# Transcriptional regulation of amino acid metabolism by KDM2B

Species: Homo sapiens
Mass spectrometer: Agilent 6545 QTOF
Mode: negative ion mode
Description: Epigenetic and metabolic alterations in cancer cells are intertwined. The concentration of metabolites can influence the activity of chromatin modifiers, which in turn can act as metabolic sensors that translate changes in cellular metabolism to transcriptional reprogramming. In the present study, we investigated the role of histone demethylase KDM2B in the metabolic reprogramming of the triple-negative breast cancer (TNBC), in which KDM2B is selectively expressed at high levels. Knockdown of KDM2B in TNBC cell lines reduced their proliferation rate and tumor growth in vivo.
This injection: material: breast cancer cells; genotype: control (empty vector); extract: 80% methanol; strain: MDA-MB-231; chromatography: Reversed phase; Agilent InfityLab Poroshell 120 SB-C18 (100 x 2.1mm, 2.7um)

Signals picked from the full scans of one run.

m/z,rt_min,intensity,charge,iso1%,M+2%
174.0080,21.66,6.3e4,-,-,-
162.9850,21.78,5.8e4,-,-,-
116.9270,21.79,1.2e5,-,-,-
174.0445,21.79,7.4e4,-,-,-
174.0445,22.03,6.9e4,-,-,-
164.9263,22.42,6.8e4,-,-,-
165.0201,22.74,6.4e4,-,-,-
164.9263,22.80,6.9e4,-,-,-
164.9262,22.99,6.4e4,-,-,-
190.9972,23.06,1.3e5,-,-,-
165.0199,23.11,6.4e4,-,-,-
190.9972,23.20,1.3e5,-,-,-
190.9278,23.32,1.3e5,-,-,-
164.9262,23.32,7.0e4,-,-,-
207.9306,23.54,7.3e4,-,-,-
190.9277,23.63,1.4e5,-,-,-
174.0445,23.64,7.4e4,-,-,-
190.9278,23.83,1.3e5,-,-,-
190.9278,23.88,1.3e5,-,-,-
207.8361,24.53,6.6e4,-,-,-
207.8361,24.68,6.6e4,-,-,-
190.9972,24.71,1.3e5,-,-,-
207.9306,24.83,6.2e4,-,-,-
207.8361,25.07,6.9e4,-,-,-
190.9970,25.26,1.3e5,-,-,-
207.8361,25.45,7.1e4,-,-,-
116.9270,25.59,1.1e5,-,-,-
207.9306,25.71,6.5e4,-,-,-
117.0179,25.75,1.1e5,-,-,-
190.9278,25.76,1.2e5,-,-,-
207.8361,25.84,6.8e4,-,-,-
190.9278,25.97,1.3e5,-,-,-
190.9973,26.01,1.2e5,-,-,-
207.9306,26.04,6.4e4,-,-,-
190.9276,26.08,1.2e5,-,-,-
116.9270,26.15,1.0e5,-,-,-
190.9970,26.21,1.2e5,-,-,-
207.8361,26.21,6.7e4,-,-,-
207.9306,26.28,6.1e4,-,-,-
207.8361,26.45,7.2e4,-,-,-
207.9306,26.49,6.4e4,-,-,-
190.9276,26.51,1.3e5,-,-,-
207.8361,26.60,6.6e4,-,-,-
116.9270,26.63,1.1e5,-,-,-
190.9968,26.64,1.3e5,-,-,-
174.0081,26.64,6.5e4,-,-,-
174.0445,26.66,7.0e4,-,-,-
207.9304,26.69,6.4e4,-,-,-
190.9276,26.79,1.3e5,-,-,-
174.0445,26.81,7.2e4,-,-,-
116.9270,26.85,1.1e5,-,-,-
117.0179,26.88,1.0e5,-,-,-
190.9970,26.97,1.2e5,-,-,-
207.9306,27.02,6.9e4,-,-,-
116.9270,27.12,1.1e5,-,-,-
190.9970,27.15,1.2e5,-,-,-
207.8361,27.19,7.1e4,-,-,-
190.9968,27.34,1.2e5,-,-,-
190.9275,27.54,1.3e5,-,-,-
190.9969,27.66,1.2e5,-,-,-
190.9276,27.72,1.2e5,-,-,-
190.9278,27.82,1.2e5,-,-,-
207.9306,27.82,6.5e4,-,-,-
116.9270,27.93,1.1e5,-,-,-
207.9306,28.04,6.6e4,-,-,-
190.9969,28.07,1.2e5,-,-,-
116.9270,28.09,9.7e4,-,-,-
117.0179,28.10,1.0e5,-,-,-
174.0445,28.12,7.5e4,-,-,-
190.9969,28.16,1.2e5,-,-,-
207.9306,28.28,6.5e4,-,-,-
117.0179,28.32,9.9e4,-,-,-
190.9970,28.36,1.2e5,-,-,-
207.9306,28.41,6.1e4,-,-,-
117.0179,28.45,9.4e4,-,-,-
116.9270,28.46,1.0e5,-,-,-
207.9304,28.70,6.5e4,-,-,-
207.8361,28.74,7.2e4,-,-,-
190.9278,29.00,1.2e5,-,-,-
151.0213,29.03,3.5e4,-,-,-
190.9971,29.20,1.3e5,-,-,-
190.9277,29.27,1.2e5,-,-,-
116.9270,29.30,9.9e4,-,-,-
117.0179,29.39,9.8e4,-,-,-
207.9306,29.56,6.1e4,-,-,-
190.9970,29.63,1.2e5,-,-,-
190.9277,29.66,1.2e5,-,-,-
117.0179,29.66,9.9e4,-,-,-
207.9306,29.72,6.1e4,-,-,-
190.9971,29.78,1.2e5,-,-,-
190.9278,29.85,1.2e5,-,-,-
